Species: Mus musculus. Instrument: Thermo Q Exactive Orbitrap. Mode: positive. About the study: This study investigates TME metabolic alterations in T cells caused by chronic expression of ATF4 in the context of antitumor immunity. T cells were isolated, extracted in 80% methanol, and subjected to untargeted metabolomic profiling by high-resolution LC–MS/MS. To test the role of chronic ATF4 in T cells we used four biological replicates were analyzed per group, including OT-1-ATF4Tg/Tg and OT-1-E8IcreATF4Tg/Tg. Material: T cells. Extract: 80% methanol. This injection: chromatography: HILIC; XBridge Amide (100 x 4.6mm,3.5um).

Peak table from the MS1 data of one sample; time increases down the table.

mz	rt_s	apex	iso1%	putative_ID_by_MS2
277.0614	515	1.7e6	9
229.2271	515	9.1e5	15
261.0875	515	7.0e5	7
70.0651	518	5.9e5	-
204.1228	520	4.9e6	-	C9H18NO4+
83.0603	522	5.8e6	-
122.0811	522	1.1e6	-
126.0219	523	5.6e7	0
143.0484	523	6.9e6	2
167.0483	523	4.1e6	4
251.0362	523	3.5e6	4
163.9776	523	2.6e6	2
148.0037	523	2.3e6	-
127.0252	523	1.2e6	-
241.0849	525	1.4e6	6
83.0603	527	5.5e6	-
70.0652	528	1.3e6	4
86.0964	530	2.5e6	-
116.0706	532	5.8e7	0	C5H10NO2+
117.0739	532	3.5e6	7
122.0811	535	1.0e6	-
229.1543	538	1.7e6	11
200.1755	540	5.0e6	9
86.0964	540	2.7e6	-
106.0862	540	1.6e6	-
123.0552	540	7.0e5	-	C6H6N2O [M+H]+
150.0581	544	2.0e6	-	Methionine, C5H11NO2S [M+H]+
104.1069	547	5.0e6	-
106.0862	549	1.3e7	0
79.9897	549	2.4e6	-
83.0604	550	4.8e6	-
136.9400	550	1.3e6	-
285.2167	550	1.1e6	15
211.1649	554	3.1e6	8
106.0862	555	1.4e7	4
123.0552	555	6.8e5	-	C6H6N2O [M+H]+
271.2011	557	6.2e5	17
86.0963	562	2.6e6	-
120.9661	562	1.0e6	-
72.0808	562	9.9e5	-
104.1069	564	2.3e7	6
64.0159	564	1.5e6	3
105.0423	564	1.3e6	-
123.0552	564	7.1e5	-	C6H6N2O [M+H]+
83.0603	567	5.1e6	-
90.0549	571	1.9e6	-
104.1069	574	1.6e7	-
110.0270	574	3.5e6	-
81.0447	577	2.1e6	-
90.0549	579	4.5e6	-
110.0270	581	4.6e6	2
86.0963	581	2.5e6	-
123.0552	582	7.1e5	-	C6H6N2O [M+H]+
72.0808	586	1.1e6	-
132.0771	587	1.7e7	4
132.0661	587	1.3e7	5
90.0549	587	6.5e6	-
147.1126	587	8.6e5	-
198.2087	587	6.6e5	-
90.0913	589	7.4e5	5
76.0756	594	2.7e6	-
123.0552	596	7.5e5	-	C6H6N2O [M+H]+
162.1122	599	1.1e7	8	C7H16NO3+
76.0757	603	6.7e6	4
120.0655	604	1.8e6	5
76.0756	606	7.4e6	3
151.1439	606	5.1e6	6
90.0549	608	8.5e6	-
146.0922	609	7.6e6	5
129.0658	611	1.9e6	5
271.2012	611	1.6e6	15
122.0811	611	1.3e6	-
346.0461	613	1.0e6	-
74.0600	613	6.2e5	-
156.0766	613	5.8e5	6	C6H10N3O2+
86.0963	614	2.6e6	-
90.0549	619	9.8e6	-
76.0393	619	1.7e6	2
166.0861	621	6.9e6	-	C9H11NO2 [M+H]+
308.0904	622	1.2e7	10
330.0722	622	1.0e6	12
296.0653	622	7.1e5	9
148.0602	624	3.0e7	5	glutamic acid, C5H9NO4 [M+H]+
258.1098	624	6.8e6	8
130.0499	624	2.2e6	4
74.0964	624	5.9e5	-
104.0705	626	3.1e6	4	gamma-Aminobutyric acid, C4H9NO2 [M+H]+
147.0763	633	2.3e6	4
74.0964	633	6.1e5	5
106.0862	634	1.3e6	4
125.0709	634	8.4e5	-
72.0808	636	1.1e6	-
123.0552	636	7.5e5	-	C6H6N2O [M+H]+
134.0445	643	2.0e6	5	C4H7NO4 [M+H]+
106.0498	643	1.0e6	3
146.1174	644	3.7e6	7	C7H16NO2+
133.0606	648	1.5e7	4
257.1856	648	1.8e6	13
86.0964	651	2.5e6	-
150.0582	651	1.8e6	-	Methionine, C5H11NO2S [M+H]+
